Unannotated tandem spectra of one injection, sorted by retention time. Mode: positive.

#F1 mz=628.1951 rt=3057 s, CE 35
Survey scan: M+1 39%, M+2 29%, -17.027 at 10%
207.138|123, 223.017|208, 240.961|97, 355.121|225, 367.234|61, 371.025|999, 429.012|72, 444.975|250, 564.502|79, 583.091|60, 592.356|450, 609.369|207, 610.316|311, 611.259|131

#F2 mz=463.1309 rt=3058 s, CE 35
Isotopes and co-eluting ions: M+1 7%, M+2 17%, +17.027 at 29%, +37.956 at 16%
132.986|28, 149.187|114, 166.930|77, 193.104|69, 207.091|53, 223.067|204, 281.211|34, 297.080|288, 370.948|433, 399.035|38, 416.728|40, 427.248|92, 443.263|67, 444.917|999

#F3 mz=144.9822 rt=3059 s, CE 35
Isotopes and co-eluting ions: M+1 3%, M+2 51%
103.899|999

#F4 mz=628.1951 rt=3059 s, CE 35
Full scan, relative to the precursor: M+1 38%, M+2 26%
190.984|89, 207.172|287, 223.200|271, 267.114|88, 355.134|324, 371.095|999, 374.410|127, 375.343|186, 391.230|105, 428.989|99, 445.191|488, 592.737|493, 609.558|283, 610.180|292

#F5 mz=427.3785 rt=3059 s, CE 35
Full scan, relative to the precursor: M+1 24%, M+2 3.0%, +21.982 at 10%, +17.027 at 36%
185.072|999, 202.992|292, 296.810|381, 315.202|757, 325.210|24, 369.340|21, 381.304|21, 391.079|20, 409.187|130, 411.288|39

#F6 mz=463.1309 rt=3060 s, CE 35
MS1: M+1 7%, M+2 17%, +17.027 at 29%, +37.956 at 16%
171.109|165, 195.084|170, 209.177|175, 281.221|205, 383.150|183, 403.413|308, 404.448|184, 405.383|350, 418.316|264, 423.183|236, 428.355|253, 435.370|154, 445.396|988, 446.348|999

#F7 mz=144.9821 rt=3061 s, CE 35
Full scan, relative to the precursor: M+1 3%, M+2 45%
99.986|25, 103.972|999, 104.984|30

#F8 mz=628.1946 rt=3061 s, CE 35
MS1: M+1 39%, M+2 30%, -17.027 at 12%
207.105|171, 223.167|479, 296.899|110, 355.096|388, 371.035|999, 375.361|120, 444.961|356, 564.286|92, 565.198|119, 592.269|211, 592.898|405, 609.317|387, 610.192|428, 611.044|231

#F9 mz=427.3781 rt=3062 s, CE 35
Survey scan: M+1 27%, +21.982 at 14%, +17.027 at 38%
139.056|39, 185.087|999, 203.126|319, 274.795|28, 296.803|462, 314.992|985, 381.308|24, 391.068|26, 409.129|108

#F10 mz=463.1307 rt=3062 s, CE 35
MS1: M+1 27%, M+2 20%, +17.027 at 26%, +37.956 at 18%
169.145|77, 193.080|94, 194.158|109, 194.937|115, 207.089|77, 208.187|99, 370.950|109, 377.236|89, 395.159|78, 403.407|133, 405.268|119, 427.305|104, 444.492|191, 445.173|999

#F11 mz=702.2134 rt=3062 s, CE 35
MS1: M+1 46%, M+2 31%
207.155|208, 266.900|103, 281.059|250, 296.919|126, 355.059|242, 371.028|502, 429.012|575, 445.015|779, 655.663|105, 665.829|407, 666.654|999, 683.605|371, 684.622|170, 685.334|300

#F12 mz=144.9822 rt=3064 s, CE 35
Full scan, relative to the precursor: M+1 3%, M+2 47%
103.900|999, 104.944|30

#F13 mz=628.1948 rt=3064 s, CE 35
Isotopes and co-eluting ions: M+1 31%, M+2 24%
207.168|213, 223.032|392, 355.164|504, 370.979|999, 374.369|148, 375.256|194, 415.204|90, 444.970|336, 529.466|84, 591.507|84, 592.656|520, 609.063|219, 610.250|300, 611.352|157

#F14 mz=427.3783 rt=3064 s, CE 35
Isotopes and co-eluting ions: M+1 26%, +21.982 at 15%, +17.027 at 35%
139.050|29, 185.083|999, 203.022|321, 295.811|47, 296.844|384, 315.061|862, 391.283|25, 409.202|87, 411.131|36

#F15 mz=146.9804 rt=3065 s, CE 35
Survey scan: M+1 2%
105.899|999, 119.144|48

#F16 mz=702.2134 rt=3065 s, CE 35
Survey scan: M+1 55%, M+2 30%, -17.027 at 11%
223.238|139, 281.181|95, 296.950|155, 341.242|98, 355.118|318, 370.923|394, 428.975|999, 445.047|531, 518.965|110, 665.918|192, 666.632|438, 682.543|119, 683.599|349, 684.856|307

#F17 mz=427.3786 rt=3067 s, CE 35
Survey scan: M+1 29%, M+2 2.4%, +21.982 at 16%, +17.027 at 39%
139.160|26, 185.132|983, 202.994|351, 295.815|59, 296.874|407, 314.951|999, 409.135|56

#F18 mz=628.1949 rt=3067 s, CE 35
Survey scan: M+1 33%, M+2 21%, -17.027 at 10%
191.135|108, 207.008|269, 223.096|228, 297.155|97, 355.023|426, 371.006|999, 375.388|119, 444.879|530, 540.540|97, 546.765|88, 565.344|95, 592.603|413, 609.637|372, 610.899|176

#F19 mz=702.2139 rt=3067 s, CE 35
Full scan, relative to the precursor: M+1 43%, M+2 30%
223.088|177, 267.158|149, 281.158|210, 296.914|198, 354.669|137, 355.303|303, 370.994|485, 429.052|934, 445.104|999, 666.398|547, 667.033|158, 683.500|466, 684.412|236, 685.086|155

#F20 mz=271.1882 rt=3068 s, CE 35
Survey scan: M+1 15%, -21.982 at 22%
133.092|77, 155.061|68, 171.080|116, 213.098|89, 215.114|139, 225.144|156, 226.775|75, 235.190|113, 243.308|86, 251.095|82, 253.116|999, 255.082|162, 259.165|114, 269.141|131

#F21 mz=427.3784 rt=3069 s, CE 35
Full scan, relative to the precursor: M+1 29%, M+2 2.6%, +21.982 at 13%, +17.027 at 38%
185.092|999, 186.072|74, 203.056|304, 296.291|135, 296.971|337, 298.003|51, 315.096|861, 316.038|102, 408.225|49, 409.129|68, 410.341|35, 411.268|34

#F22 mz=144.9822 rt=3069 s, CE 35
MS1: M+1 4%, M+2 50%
103.881|999

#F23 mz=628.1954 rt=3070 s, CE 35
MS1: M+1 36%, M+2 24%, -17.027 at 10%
207.020|213, 223.070|348, 355.148|360, 371.007|999, 375.348|77, 444.854|349, 564.885|101, 578.203|80, 582.248|121, 583.629|73, 591.718|127, 592.690|485, 609.162|354, 610.269|476

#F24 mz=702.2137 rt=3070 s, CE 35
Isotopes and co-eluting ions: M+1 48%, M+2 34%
281.123|121, 297.003|186, 341.060|240, 355.073|257, 371.060|427, 429.023|999, 444.419|129, 445.080|741, 644.527|85, 666.411|748, 667.431|127, 683.351|177, 684.120|247, 685.220|132

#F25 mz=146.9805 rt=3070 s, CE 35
105.909|999, 119.100|73

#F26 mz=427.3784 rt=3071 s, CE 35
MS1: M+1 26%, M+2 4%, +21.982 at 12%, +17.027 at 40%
185.075|999, 186.130|57, 202.989|291, 295.914|35, 296.845|400, 315.016|998, 316.134|62, 381.167|26, 408.297|37, 409.156|64, 411.168|23

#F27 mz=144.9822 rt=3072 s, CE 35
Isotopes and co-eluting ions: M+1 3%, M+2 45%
103.900|999

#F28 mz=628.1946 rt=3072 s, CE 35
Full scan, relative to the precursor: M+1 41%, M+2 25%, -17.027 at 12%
207.125|195, 223.075|414, 267.173|104, 355.056|374, 370.375|137, 371.123|999, 392.923|138, 429.037|92, 444.935|487, 564.600|85, 592.156|363, 592.797|261, 609.638|281, 610.596|188

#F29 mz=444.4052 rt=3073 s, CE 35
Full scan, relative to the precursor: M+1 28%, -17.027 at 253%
251.188|56, 291.727|54, 303.143|53, 363.297|68, 381.316|164, 384.894|66, 398.249|130, 399.082|227, 401.193|55, 408.158|100, 409.120|113, 423.494|78, 426.411|316, 427.218|999

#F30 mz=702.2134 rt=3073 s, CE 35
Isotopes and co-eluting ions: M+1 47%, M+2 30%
207.164|110, 223.130|166, 267.112|152, 341.277|214, 355.067|491, 371.071|491, 429.104|886, 444.916|999, 503.113|161, 597.871|91, 666.142|252, 666.847|434, 683.339|225, 684.129|140

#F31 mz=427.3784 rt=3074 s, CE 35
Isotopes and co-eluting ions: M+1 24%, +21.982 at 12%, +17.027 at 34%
139.137|20, 185.091|929, 186.159|38, 203.010|313, 296.081|44, 296.872|376, 297.921|27, 315.013|999, 316.095|71, 381.051|25, 408.377|53, 409.277|52

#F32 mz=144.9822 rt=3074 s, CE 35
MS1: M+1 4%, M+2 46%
103.911|999

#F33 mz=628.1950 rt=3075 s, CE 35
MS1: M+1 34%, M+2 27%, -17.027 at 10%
207.193|127, 223.096|420, 267.165|203, 355.095|328, 370.964|999, 375.381|136, 445.035|416, 563.909|122, 565.164|130, 592.003|217, 592.808|505, 609.355|393, 610.310|193, 611.125|174

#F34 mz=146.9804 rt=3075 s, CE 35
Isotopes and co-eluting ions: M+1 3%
105.945|999, 119.024|37

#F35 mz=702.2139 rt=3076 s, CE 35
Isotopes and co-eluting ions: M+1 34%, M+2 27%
223.033|164, 281.149|264, 297.004|275, 355.022|390, 370.876|520, 429.064|999, 431.477|124, 444.908|966, 503.233|269, 519.145|147, 665.544|318, 666.552|941, 683.698|238, 684.705|185

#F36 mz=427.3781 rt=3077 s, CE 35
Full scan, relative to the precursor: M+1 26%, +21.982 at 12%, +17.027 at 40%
139.093|25, 185.061|999, 186.135|51, 202.963|322, 296.204|45, 296.886|384, 315.091|905, 316.098|65, 408.347|27, 409.166|42

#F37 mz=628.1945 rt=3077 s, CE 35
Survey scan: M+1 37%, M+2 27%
207.062|192, 223.028|278, 354.984|411, 370.989|999, 373.185|102, 375.303|167, 445.065|291, 565.378|83, 583.194|88, 592.479|637, 608.572|81, 609.694|309, 610.387|199, 611.245|153

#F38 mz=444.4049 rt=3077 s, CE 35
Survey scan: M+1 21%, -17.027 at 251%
209.203|33, 213.188|29, 323.122|37, 335.320|32, 380.972|158, 384.131|36, 391.474|35, 395.085|57, 398.357|76, 399.185|120, 408.055|44, 409.149|72, 426.209|235, 427.160|999

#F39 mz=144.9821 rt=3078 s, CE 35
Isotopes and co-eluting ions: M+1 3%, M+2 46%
103.946|999

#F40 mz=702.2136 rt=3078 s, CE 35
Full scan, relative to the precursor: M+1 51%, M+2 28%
223.194|139, 266.994|177, 281.212|131, 355.098|320, 371.038|519, 429.022|841, 444.368|102, 445.075|999, 503.244|367, 666.111|526, 666.830|430, 683.461|255, 684.360|206, 685.393|129

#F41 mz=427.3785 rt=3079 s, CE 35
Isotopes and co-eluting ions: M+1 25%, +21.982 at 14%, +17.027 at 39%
139.125|20, 185.087|999, 186.214|56, 202.978|316, 296.177|86, 296.958|358, 297.937|20, 315.009|982, 316.038|55, 409.277|29

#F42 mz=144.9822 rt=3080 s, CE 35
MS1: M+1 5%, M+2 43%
103.895|999

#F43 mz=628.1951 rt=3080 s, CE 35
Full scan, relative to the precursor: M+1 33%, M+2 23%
207.051|176, 223.146|219, 267.145|101, 355.073|483, 370.969|999, 374.400|70, 375.295|150, 444.866|342, 582.181|142, 592.113|283, 592.875|240, 608.749|114, 609.827|280, 610.668|145

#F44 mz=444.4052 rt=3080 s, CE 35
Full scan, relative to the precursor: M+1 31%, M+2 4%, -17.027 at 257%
191.036|48, 309.171|35, 339.021|39, 359.703|40, 381.359|107, 385.439|35, 395.013|85, 398.977|187, 402.804|41, 409.253|87, 412.922|52, 424.132|80, 426.491|439, 427.150|999

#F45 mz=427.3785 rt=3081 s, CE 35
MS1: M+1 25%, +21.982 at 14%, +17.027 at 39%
185.068|866, 186.157|639, 202.959|372, 204.067|227, 296.357|73, 296.985|159, 297.802|433, 315.076|634, 316.155|999, 341.156|158, 382.044|107, 387.138|73, 410.124|71, 411.116|63

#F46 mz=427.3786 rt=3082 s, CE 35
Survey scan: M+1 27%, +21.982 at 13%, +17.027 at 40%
185.121|960, 186.203|30, 202.969|327, 296.123|53, 296.893|382, 315.012|999, 316.109|45, 408.166|24, 409.112|38

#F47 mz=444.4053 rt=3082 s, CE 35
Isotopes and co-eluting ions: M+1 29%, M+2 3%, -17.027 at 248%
339.111|32, 357.427|25, 363.074|49, 377.327|32, 380.705|33, 381.340|80, 399.119|79, 402.855|29, 408.911|137, 413.131|33, 423.446|66, 424.265|32, 426.339|366, 427.207|999

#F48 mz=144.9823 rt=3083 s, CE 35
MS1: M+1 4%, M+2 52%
103.905|999

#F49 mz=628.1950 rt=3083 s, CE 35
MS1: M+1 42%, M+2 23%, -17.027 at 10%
207.125|311, 222.954|354, 355.177|375, 371.180|999, 375.374|184, 409.407|90, 445.016|550, 564.502|122, 582.443|98, 592.661|715, 608.857|127, 609.659|429, 610.441|164, 611.242|162

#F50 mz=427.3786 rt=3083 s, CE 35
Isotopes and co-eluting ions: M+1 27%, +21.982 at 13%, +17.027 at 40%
185.121|989, 186.184|506, 202.960|283, 204.090|201, 297.099|146, 297.850|390, 315.136|566, 316.041|999, 341.084|149, 365.234|49, 382.173|106, 387.028|69, 410.195|96, 411.199|91

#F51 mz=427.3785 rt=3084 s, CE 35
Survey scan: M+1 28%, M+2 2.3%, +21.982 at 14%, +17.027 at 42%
185.099|999, 186.194|29, 203.022|331, 296.819|404, 315.093|851, 316.074|39, 409.134|46

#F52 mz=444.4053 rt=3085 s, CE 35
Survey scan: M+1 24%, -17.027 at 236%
295.177|40, 330.336|32, 359.815|44, 363.119|58, 377.187|61, 380.671|47, 381.314|147, 395.153|143, 398.261|63, 398.946|117, 409.066|132, 412.912|71, 423.355|57, 427.178|999

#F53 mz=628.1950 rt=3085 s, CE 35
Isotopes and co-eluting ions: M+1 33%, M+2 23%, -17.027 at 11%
207.142|133, 223.045|208, 355.030|201, 370.991|999, 372.954|106, 374.290|150, 375.349|147, 428.977|107, 444.861|380, 592.553|399, 608.774|105, 609.446|147, 610.204|337, 611.221|143

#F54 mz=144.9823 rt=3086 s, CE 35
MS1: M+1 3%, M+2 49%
103.937|999

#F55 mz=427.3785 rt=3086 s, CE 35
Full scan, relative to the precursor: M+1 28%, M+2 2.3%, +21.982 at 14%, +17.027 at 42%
185.053|999, 186.046|494, 202.987|303, 204.029|173, 296.195|71, 297.045|212, 297.966|310, 315.017|528, 316.091|875, 341.180|127, 382.189|43, 387.229|47, 410.254|67, 411.161|62

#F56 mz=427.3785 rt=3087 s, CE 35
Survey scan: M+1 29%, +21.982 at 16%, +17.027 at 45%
139.113|23, 185.064|927, 186.144|37, 203.031|316, 296.024|44, 296.845|359, 298.028|20, 315.022|999, 316.130|52, 381.158|21, 409.126|48

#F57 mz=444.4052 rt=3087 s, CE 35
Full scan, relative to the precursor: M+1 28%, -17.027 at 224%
192.059|24, 346.000|21, 349.285|33, 353.112|21, 363.105|32, 381.311|87, 388.382|28, 395.199|30, 398.031|42, 399.125|94, 408.460|52, 427.167|999, 429.133|22

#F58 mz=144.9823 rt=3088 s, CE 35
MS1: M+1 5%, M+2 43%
103.907|999

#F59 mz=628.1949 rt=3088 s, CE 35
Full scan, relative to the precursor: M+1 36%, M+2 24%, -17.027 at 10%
207.174|165, 223.038|433, 267.115|146, 355.153|301, 370.989|999, 375.357|224, 444.929|334, 582.312|119, 591.866|154, 592.493|280, 593.128|161, 609.574|253, 610.356|317, 611.094|138

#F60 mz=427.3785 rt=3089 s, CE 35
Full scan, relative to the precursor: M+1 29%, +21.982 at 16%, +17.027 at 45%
185.101|999, 186.101|536, 202.940|331, 204.052|170, 297.018|157, 297.830|428, 314.979|478, 316.009|992, 341.128|117, 365.184|43, 382.432|71, 383.263|49, 410.265|53, 411.109|68

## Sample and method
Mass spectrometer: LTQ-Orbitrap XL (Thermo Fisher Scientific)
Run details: blank injection
Data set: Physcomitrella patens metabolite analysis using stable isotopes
